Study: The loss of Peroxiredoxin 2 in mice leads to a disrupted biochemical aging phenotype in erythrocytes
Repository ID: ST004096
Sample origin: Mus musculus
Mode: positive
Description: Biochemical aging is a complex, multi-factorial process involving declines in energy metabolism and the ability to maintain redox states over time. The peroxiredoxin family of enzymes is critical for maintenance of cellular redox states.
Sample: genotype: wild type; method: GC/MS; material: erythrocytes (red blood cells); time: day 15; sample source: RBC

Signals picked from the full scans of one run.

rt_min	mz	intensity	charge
13.06	299.4	7.2e4	-
13.06	221.3	6.3e4	-
13.06	111.4	6.0e4	-
13.06	68.9	1.5e5	-
13.06	90.1	8.3e4	-
13.06	131.1	7.0e4	-
13.07	119.1	2.6e5	-
13.07	69.1	1.6e5	-
13.07	79.1	1.6e5	-
13.07	85.1	1.5e5	-
13.07	78.1	1.4e5	-
13.07	117.1	1.3e5	-
13.07	134.1	1.3e5	-
13.07	77.0	1.3e5	-
13.07	329.4	1.3e5	-
13.07	106.1	1.1e5	-
13.07	66.8	1.0e5	-
13.07	56.1	1.0e5	-
13.07	70.2	9.1e4	-
13.07	135.1	7.3e4	-
13.07	120.1	7.0e4	-
13.07	77.7	7.0e4	-
13.07	65.1	6.8e4	-
13.07	54.2	6.7e4	-
13.07	97.2	6.5e4	-
13.07	95.1	6.3e4	-
13.07	118.2	6.0e4	-
13.07	89.8	1.7e5	-
13.07	341.0	1.2e5	-
13.07	88.8	9.0e4	-
13.07	83.2	8.8e4	-
13.07	67.2	6.5e4	-
13.07	132.0	6.0e4	-
13.07	53.0	6.0e4	-
13.08	221.2	9.0e4	-
13.09	372.1	1.5e5	-
13.09	373.3	1.1e5	-
13.09	116.9	7.3e4	-
13.10	301.2	6.8e4	-
13.10	283.2	6.8e4	-
13.10	206.4	1.3e5	-
13.10	74.2	1.0e5	-
13.10	205.2	6.8e4	-
13.11	148.1	1.2e5	-
13.11	71.1	1.2e5	-
13.11	299.0	1.1e5	-
13.11	70.2	9.9e4	-
13.11	57.2	8.8e4	-
13.11	69.1	7.1e4	-
13.11	95.0	6.5e4	-
13.13	97.1	6.6e4	-
13.13	149.2	7.7e4	-
13.14	281.8	6.8e4	-
13.15	208.0	1.9e5	-
13.16	78.1	7.2e4	-
13.17	133.3	9.8e4	-
13.17	79.1	9.6e4	-
13.17	67.1	8.2e4	-
13.17	94.7	7.6e4	-
13.17	130.8	6.5e4	-
13.17	217.3	8.1e4	-
13.17	119.1	6.9e4	-
13.17	210.4	6.2e4	-
13.18	299.2	1.1e5	-
13.18	147.8	7.5e4	-
13.18	340.8	7.2e4	-
13.18	283.2	6.3e4	-
13.18	66.2	6.0e4	-
13.18	267.0	6.6e4	-
13.18	149.1	6.3e4	-
13.19	55.1	9.6e4	-
13.19	77.9	5.9e4	-
13.19	72.2	1.4e5	-
13.19	135.1	7.3e4	-
13.20	129.0	8.1e4	-
13.21	146.4	1.6e5	-
13.22	205.2	7.4e4	-
13.22	131.2	6.6e4	-
13.22	57.1	6.6e4	-
13.22	95.1	6.3e4	-
13.22	91.0	6.0e4	-
13.22	69.1	7.0e4	-
13.23	116.7	6.1e4	-
13.23	315.2	5.9e4	-
13.23	312.4	6.8e4	-
13.24	310.7	8.5e4	-
13.25	311.4	1.6e5	-
13.25	190.7	8.4e4	-
13.25	264.9	6.1e4	-
13.25	221.2	1.1e5	-
13.25	295.2	9.6e4	-
13.25	429.2	7.9e4	-
13.25	115.0	6.1e4	-
13.26	311.1	1.1e5	-
13.26	355.1	1.0e5	1
13.26	222.8	6.3e4	-
13.26	129.1	7.1e4	-
13.26	282.2	6.9e4	-
13.27	71.3	6.2e4	-
13.28	282.0	9.3e4	-
13.28	280.6	1.0e5	-
13.28	77.0	9.6e4	-
13.28	205.9	9.4e4	-
13.29	131.1	6.1e4	-
13.29	429.0	7.4e4	-
13.29	192.0	7.3e4	-
13.31	193.1	8.9e4	-
13.33	282.2	8.1e4	-
13.34	206.2	1.0e5	-
13.34	325.1	8.6e4	-
13.34	315.2	1.0e5	-
13.34	91.1	7.5e4	-
13.34	415.2	6.6e4	-
13.35	146.2	6.6e4	-
13.36	206.5	1.9e5	-
13.36	135.1	6.9e4	-
13.36	275.2	6.4e4	-
13.36	133.0	1.6e5	1
13.36	273.2	1.4e5	-
13.36	72.3	1.4e5	-
13.36	148.1	1.3e5	-
13.36	186.1	1.2e5	-
13.36	55.1	9.1e4	-
13.36	128.7	8.5e4	-
13.36	187.2	6.6e4	-
13.36	348.2	6.4e4	-
13.36	359.3	5.9e4	-
13.37	341.1	1.5e5	1
13.37	156.2	1.5e5	-
13.37	548.5	1.5e5	1
13.37	132.1	1.4e5	-
13.37	274.2	1.3e5	-
13.37	346.2	1.0e5	1
13.37	117.0	8.7e4	-
13.37	129.2	7.0e4	-
13.37	149.2	6.3e4	-
13.37	387.2	6.3e4	-
13.37	128.2	6.2e4	-
13.37	92.6	6.2e4	-
13.37	155.2	6.1e4	-
13.37	327.1	6.0e4	-
13.37	185.2	6.0e4	-
13.37	209.1	1.4e5	-
13.37	317.3	8.7e4	1
13.37	145.5	6.5e4	-
13.37	100.2	6.5e4	-
13.37	71.1	6.0e4	-
13.38	83.1	7.2e4	-
13.38	283.2	6.8e4	-
13.39	205.5	8.8e4	-
13.39	66.3	7.9e4	-
13.39	148.7	6.8e4	-
13.39	131.1	8.1e4	-
13.40	72.0	8.4e4	-
13.41	146.8	1.7e5	-
13.41	96.1	1.1e5	-
13.41	221.3	5.9e4	-
13.41	280.7	7.5e4	-
13.41	429.3	6.6e4	-
13.42	221.0	7.2e4	-
13.43	311.1	7.0e4	-
13.44	283.2	6.6e4	-
13.44	205.7	5.9e4	-
13.46	206.4	2.2e5	-
13.46	146.3	9.6e4	-
13.46	191.1	1.7e5	-
13.46	76.7	6.2e4	-
13.47	192.1	9.5e4	-
13.47	132.4	6.3e4	-
13.47	95.4	6.5e4	-
13.49	55.1	8.1e4	-
13.50	93.0	7.6e4	-
13.51	77.1	1.1e5	-
13.53	96.1	1.1e5	-
13.54	206.0	9.6e4	-
13.54	325.0	6.9e4	-
13.54	282.2	1.2e5	-
13.56	206.5	2.3e5	-
13.57	210.2	5.9e4	-
13.58	280.4	1.2e5	-
13.58	193.1	9.0e4	-
13.58	93.0	6.2e4	-
13.59	355.2	1.0e5	1
13.59	148.1	8.9e4	-
13.59	430.2	6.6e4	-
13.59	133.0	1.4e5	-
13.59	77.0	8.7e4	-
13.59	295.2	6.2e4	-
13.60	221.2	1.1e5	-
13.60	130.9	6.5e4	-
13.60	283.2	9.4e4	-
13.61	342.1	6.3e4	-
13.61	205.1	7.4e4	-
13.61	204.2	6.6e4	-
13.61	203.3	2.0e5	-
13.61	202.8	1.2e5	-
13.61	216.1	6.8e4	-
13.62	59.1	7.9e4	-
13.62	177.0	6.4e4	-
13.63	69.1	6.8e4	-
